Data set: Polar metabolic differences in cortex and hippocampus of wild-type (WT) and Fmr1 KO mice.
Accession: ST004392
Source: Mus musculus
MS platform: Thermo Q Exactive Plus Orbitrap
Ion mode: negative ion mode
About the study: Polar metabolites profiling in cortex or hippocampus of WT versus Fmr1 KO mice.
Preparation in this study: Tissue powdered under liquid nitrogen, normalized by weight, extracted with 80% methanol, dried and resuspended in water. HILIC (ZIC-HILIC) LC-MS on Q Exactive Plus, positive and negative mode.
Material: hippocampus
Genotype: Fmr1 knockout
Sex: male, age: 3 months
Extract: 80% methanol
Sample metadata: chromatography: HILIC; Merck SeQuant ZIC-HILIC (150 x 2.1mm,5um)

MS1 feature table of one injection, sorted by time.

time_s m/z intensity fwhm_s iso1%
101 247.170 5.9e4 10 -
101 311.654 5.3e4 23 -
101 251.096 4.2e4 10 -
101 268.068 4.0e4 9 -
103 252.073 2.3e5 10 13
103 601.327 2.2e5 23 -
103 213.186 1.7e5 14 -
103 80.300 1.3e5 9 -
103 525.303 1.0e5 24 26
103 228.205 9.6e4 18 -
103 241.072 8.3e4 12 -
103 221.154 7.4e4 13 -
103 911.474 6.3e4 11 -
103 257.212 5.5e4 14 -
103 239.165 5.2e4 14 -
103 270.216 4.8e4 24 -
103 496.268 4.3e4 26 -
103 225.186 4.0e4 22 -
103 269.085 3.5e4 9 -
103 523.287 7.1e4 24 -
103 623.194 6.9e4 13 -
103 313.238 6.7e4 18 -
103 624.316 4.3e4 26 -
103 311.150 3.3e4 26 -
104 197.154 1.1e5 14 -
104 791.591 7.9e4 22 -
104 243.196 7.3e4 16 -
104 311.223 6.6e4 22 -
104 272.231 4.3e4 16 -
104 287.106 4.2e4 9 -
104 436.283 3.5e4 22 -
104 453.282 3.2e4 26 -
104 335.223 3.9e4 13 -
104 285.134 3.7e4 27 -
104 360.149 3.2e4 12 -
106 167.143 1.6e5 16 -
106 195.138 1.2e5 16 -
106 225.149 9.9e4 19 -
106 207.138 9.1e4 16 -
106 248.582 8.8e4 13 -
106 584.358 8.0e4 32 34
106 205.123 5.4e4 10 -
106 500.279 4.9e4 26 26
106 521.231 4.1e4 7 -
106 220.178 3.9e4 13 -
106 256.101 3.4e4 9 -
106 480.310 1.5e5 29 -
106 435.252 7.7e4 23 -
106 315.254 4.2e4 14 -
106 316.200 3.3e4 13 -
107 333.207 2.4e5 11 20
107 108.019 1.0e5 19 -
107 452.278 9.7e4 24 -
107 239.129 9.3e4 14 -
107 227.165 8.9e4 12 -
107 241.181 8.9e4 13 -
107 129.055 8.6e4 22 -
107 274.112 7.9e4 7 -
107 283.155 7.1e4 16 -
107 524.279 4.6e4 29 -
107 241.054 4.5e4 9 -
107 165.128 4.3e4 6 -
107 237.149 4.1e4 14 -
107 267.160 3.8e4 12 -
107 255.160 3.8e4 16 -
107 220.146 3.7e4 14 -
107 287.223 3.5e4 17 -
107 356.172 3.4e4 14 -
107 409.236 2.1e5 22 -
107 223.134 5.4e4 23 -
108 172.142 1.6e5 13 -
108 233.118 1.1e5 10 15
108 183.138 9.6e4 17 -
108 154.062 8.1e4 13 -
108 263.129 6.4e4 12 -
108 255.124 5.9e4 19 -
108 85.028 5.4e4 7 -
108 251.129 5.2e4 16 -
108 235.133 3.3e4 12 -
109 494.326 3.7e4 20 -
110 213.149 2.7e5 13 -
110 721.681 2.6e5 23 113
110 80.300 2.0e5 7 -
110 315.196 1.6e5 12 -
110 169.122 1.6e5 14 -
110 103.557 8.3e4 12 -
110 795.558 7.2e4 16 -
110 101.832 7.0e4 9 -
110 170.996 6.4e4 23 -
110 167.107 6.4e4 10 -
110 225.113 6.2e4 23 -
110 351.184 6.1e4 12 -
110 270.208 6.0e4 16 -
110 80.374 4.5e4 6 -
110 269.176 3.8e4 16 -
110 271.155 3.8e4 23 -
110 299.186 3.4e4 19 -
110 518.299 5.4e4 14 33
110 287.186 3.4e4 13 -
111 80.263 1.6e5 9 -
111 236.078 9.3e4 7 -
111 188.111 9.3e4 10 -
111 229.144 7.4e4 19 -
111 149.009 6.6e4 10 -
111 237.089 5.2e4 7 -
111 175.115 4.2e4 10 -
111 227.038 3.6e4 12 -
112 582.342 7.1e4 29 -
113 131.035 3.1e5 10 -
113 120.056 3.0e5 13 -
113 130.040 2.9e5 12 -
113 134.035 2.7e5 19 -
113 121.051 2.5e5 10 -
113 171.067 2.5e5 13 -
113 105.045 2.2e5 17 -
113 118.040 2.2e5 16 -
113 147.067 1.8e5 9 -
113 186.078 1.5e5 9 -
113 175.062 1.5e5 9 -
113 144.056 1.4e5 10 -
113 146.071 1.2e5 17 -
113 189.077 1.0e5 10 -
113 241.144 9.0e4 20 -
113 172.062 8.7e4 7 -
113 146.035 7.9e4 9 -
113 210.078 7.8e4 7 -
113 160.051 7.7e4 9 -
113 133.040 7.2e4 7 -
113 116.024 7.1e4 9 -
113 187.062 6.9e4 9 -
113 202.073 6.8e4 7 -
113 119.024 6.8e4 10 -
113 174.078 6.5e4 7 -
113 135.055 6.3e4 7 -
113 119.060 6.0e4 7 -
113 200.094 5.8e4 7 -
113 116.927 5.6e4 16 -
113 191.107 5.6e4 14 -
113 95.049 5.2e4 12 -
113 203.093 4.5e4 9 -
113 271.119 4.4e4 14 -
113 230.104 4.4e4 4 -
113 929.474 4.0e4 7 -
113 251.105 3.5e4 6 -
113 221.118 3.5e4 7 -
113 273.134 9.1e4 12 17
113 228.089 4.6e4 14 -
113 329.233 4.5e4 17 -
114 155.070 2.4e5 16 -
114 155.107 1.5e5 14 -
114 221.081 1.3e5 7 -
114 199.133 1.2e5 16 -
114 215.165 1.0e5 19 -
114 156.056 5.1e4 9 -
114 151.050 5.0e4 10 -
114 317.161 5.0e4 18 -
114 363.203 3.7e4 14 -
114 512.655 3.5e4 14 -
114 257.139 4.3e4 20 -
116 99.044 1.6e5 14 -
116 241.108 1.5e5 14 20
116 201.113 1.5e5 16 -
116 125.096 7.9e4 13 -
116 97.065 6.7e4 12 -
116 211.097 6.1e4 17 -
116 197.118 5.9e4 13 -
116 195.102 4.8e4 9 -
116 353.233 2.9e5 10 22
116 301.158 1.5e5 12 18
116 440.211 4.6e4 12 34
117 148.051 2.4e5 16 -
117 133.051 2.0e5 16 -
117 107.043 2.0e5 16 -
117 124.050 1.7e5 6 -
117 113.060 1.7e5 20 -
117 227.129 1.5e5 13 -
117 82.040 1.5e5 10 -
117 162.066 1.3e5 13 -
117 141.091 1.2e5 16 -
117 153.091 9.7e4 17 -
117 114.018 8.5e4 6 -
117 391.285 7.0e4 13 -
117 111.019 6.3e4 10 -
117 75.007 4.7e4 12 -
117 167.057 4.2e4 14 -
117 259.155 4.0e4 14 -
117 343.132 4.9e4 9 -
119 340.626 1.4e5 9 -
119 347.633 6.1e4 12 41
119 139.075 6.0e4 12 -
119 116.070 5.9e4 9 -
119 74.023 5.8e4 14 -
119 288.091 5.3e4 10 -
119 127.112 4.8e4 7 -
119 260.096 3.8e4 7 -
119 277.156 3.5e4 9 -
119 303.138 7.1e4 7 -
119 328.213 3.6e4 9 -
120 682.259 2.2e5 7 36
120 185.117 1.4e5 19 -
120 134.046 9.2e4 57 -
120 137.060 7.2e4 14 -
120 315.023 4.8e4 9 -
120 225.007 4.7e4 9 -
120 234.697 3.5e4 7 -
120 513.156 3.2e4 12 -
120 378.241 1.1e5 13 20
120 301.121 9.1e4 8 -
120 642.550 6.5e4 4 -
120 346.106 5.1e4 13 -
120 642.299 4.3e4 7 127
120 343.213 4.2e4 16 -
121 254.698 2.6e5 12 30
121 624.535 2.6e5 4 -
121 159.084 2.3e5 12 -
121 635.542 2.3e5 5 52
121 635.290 2.0e5 4 82
121 843.067 1.6e5 6 -
121 344.035 8.1e4 12 -
121 341.127 7.3e4 10 -
121 183.004 6.8e4 7 -
121 501.665 6.7e4 4 33
121 107.049 6.0e4 14 -
121 87.007 6.0e4 20 -
121 315.145 5.6e4 7 -
121 259.119 5.2e4 13 -
121 390.170 4.7e4 5 -
121 321.095 4.1e4 6 -
121 525.665 3.6e4 12 -
122 369.228 2.4e5 13 23
122 624.284 1.7e5 4 -
122 514.673 5.1e4 16 48
122 639.056 3.6e4 4 -
123 79.819 3.3e5 4 -
123 713.022 2.6e5 6 96
123 558.250 2.6e5 4 -
123 709.070 2.1e5 6 -
123 531.260 2.0e5 4 35
123 708.767 2.0e5 6 -
123 735.709 2.0e5 6 106
123 531.010 1.9e5 3 93
123 177.090 1.5e5 16 -
123 79.781 1.5e5 6 -
123 550.250 1.3e5 5 -
123 159.102 1.2e5 7 -
123 173.117 1.2e5 9 -
123 555.254 1.1e5 4 -
123 183.102 1.0e5 4 -
123 127.075 9.6e4 12 -
123 215.092 8.7e4 9 -
123 243.160 8.5e4 7 -
123 245.139 8.2e4 5 -
123 243.124 8.1e4 10 -
123 380.257 7.6e4 13 -
123 431.229 7.3e4 6 -
123 213.113 6.9e4 7 -
123 696.275 6.7e4 12 -
123 515.681 5.5e4 13 -
123 367.213 4.3e4 6 -
123 329.197 3.9e4 7 -
123 550.049 2.4e5 4 -
123 541.246 1.8e5 5 -
123 697.814 1.7e5 4 52
123 607.782 1.6e5 4 84
123 597.027 1.4e5 4 -
123 637.972 1.3e5 5 89
123 610.288 1.3e5 4 -
123 697.563 1.3e5 4 71
123 228.160 1.2e5 6 -
123 618.051 1.2e5 6 -
123 558.450 1.1e5 4 -
123 596.776 1.1e5 4 82
123 620.790 1.0e5 4 -
123 621.040 9.5e4 4 -
123 315.181 8.6e4 6 -
123 555.455 8.5e4 4 -
123 628.552 7.7e4 5 -
123 607.279 7.6e4 4 -
123 676.557 7.6e4 6 97
123 451.307 7.2e4 5 30
123 607.530 7.1e4 5 -
123 241.084 7.0e4 4 -
123 695.067 6.9e4 4 66
123 555.053 6.3e4 6 -
123 301.166 6.2e4 6 -
123 273.128 5.8e4 4 -
123 271.192 5.7e4 6 -
123 436.173 5.3e4 6 -
123 694.570 4.9e4 4 -
123 331.176 4.5e4 6 -
123 332.099 4.4e4 6 -
123 407.280 4.4e4 6 -
123 385.224 4.0e4 7 -
123 618.785 3.9e4 6 -
123 229.108 3.8e4 7 -
123 422.157 3.7e4 6 -
124 236.092 3.2e5 5 -
124 206.082 2.6e5 6 -
124 558.049 2.6e5 4 -
124 202.108 2.5e5 6 -
124 819.048 2.4e5 6 -
124 687.311 2.3e5 4 53
124 157.086 2.2e5 9 -
124 687.060 2.2e5 4 118
124 185.027 2.1e5 7 -
124 608.033 2.0e5 4 48
124 309.101 1.9e5 3 -
124 557.849 1.9e5 4 -
124 479.302 1.9e5 5 -
124 610.538 1.7e5 4 -
124 541.446 1.7e5 4 -
124 232.065 1.6e5 6 -
124 617.799 1.5e5 3 45
124 541.045 1.4e5 4 -
124 842.732 1.3e5 6 -
124 188.038 1.2e5 7 -
124 623.194 1.2e5 7 28
124 676.808 1.1e5 4 -
124 261.134 1.0e5 5 -
124 563.656 9.0e4 4 -
124 187.133 8.8e4 13 -
124 541.646 8.8e4 4 -
124 465.286 8.3e4 7 38
124 154.086 8.2e4 35 -
124 695.318 8.1e4 6 -
124 229.155 7.8e4 5 -
124 563.455 7.5e4 4 -
124 628.301 7.5e4 4 83
124 549.244 7.4e4 3 -
124 558.651 7.2e4 4 -
124 199.097 7.0e4 14 -
124 551.001 6.7e4 5 64
124 456.181 6.7e4 4 -
124 417.213 5.9e4 4 -
124 600.531 5.1e4 4 -
124 437.291 4.8e4 6 -
124 273.092 4.6e4 6 -
124 634.805 4.6e4 3 -
124 227.092 4.5e4 4 -
124 273.171 4.4e4 3 -
124 319.176 4.4e4 3 -
124 349.187 4.3e4 4 -
124 287.150 4.3e4 7 -
124 316.167 4.2e4 7 -
124 254.221 3.9e4 7 -
124 291.145 3.8e4 4 -
124 300.158 3.7e4 4 -
125 381.124 2.0e5 5 18
125 527.284 7.7e4 9 47
125 460.177 6.8e4 4 -
125 257.176 5.9e4 7 -
125 379.777 5.2e4 7 -
125 618.533 3.4e4 6 -
126 551.252 6.4e4 6 -
126 432.181 4.6e4 4 -
127 121.051 1.7e5 10 -
127 172.097 6.6e4 28 -
127 857.521 5.6e4 10 -
127 570.169 5.5e4 7 48
127 116.024 3.9e4 7 -
129 116.906 3.2e5 22 -
129 120.056 2.2e5 12 -
129 90.008 2.1e5 13 -
129 130.040 2.0e5 10 -
129 131.035 1.9e5 10 -
129 171.067 1.9e5 9 -
129 157.051 1.9e5 9 -
129 148.051 1.9e5 10 -
129 133.051 1.6e5 7 -
129 159.067 1.6e5 10 -
129 92.024 1.5e5 9 -
129 163.062 1.3e5 9 -
129 150.066 1.2e5 7 -
129 122.035 1.2e5 6 -
129 147.067 1.2e5 9 -
129 107.043 1.2e5 10 -
129 82.040 1.1e5 7 -
129 124.050 1.0e5 7 -
129 107.024 9.8e4 7 -
129 175.062 9.6e4 10 -
129 186.078 9.4e4 10 -
129 229.029 9.3e4 23 -
129 162.066 9.0e4 12 -
129 189.077 8.3e4 6 -
129 198.078 7.7e4 6 -
129 144.056 7.6e4 10 -
129 177.077 7.0e4 7 -
129 108.055 7.0e4 4 -
129 172.062 6.9e4 9 -
129 110.035 6.7e4 7 -
129 149.046 6.6e4 9 -
129 137.035 6.6e4 7 -
129 133.040 6.3e4 9 -
129 138.066 6.2e4 6 -
129 146.035 6.1e4 9 -
129 114.018 5.7e4 15 -
129 160.051 5.6e4 6 -
129 95.024 5.5e4 6 -
129 806.547 5.2e4 20 -
129 187.062 5.0e4 10 -
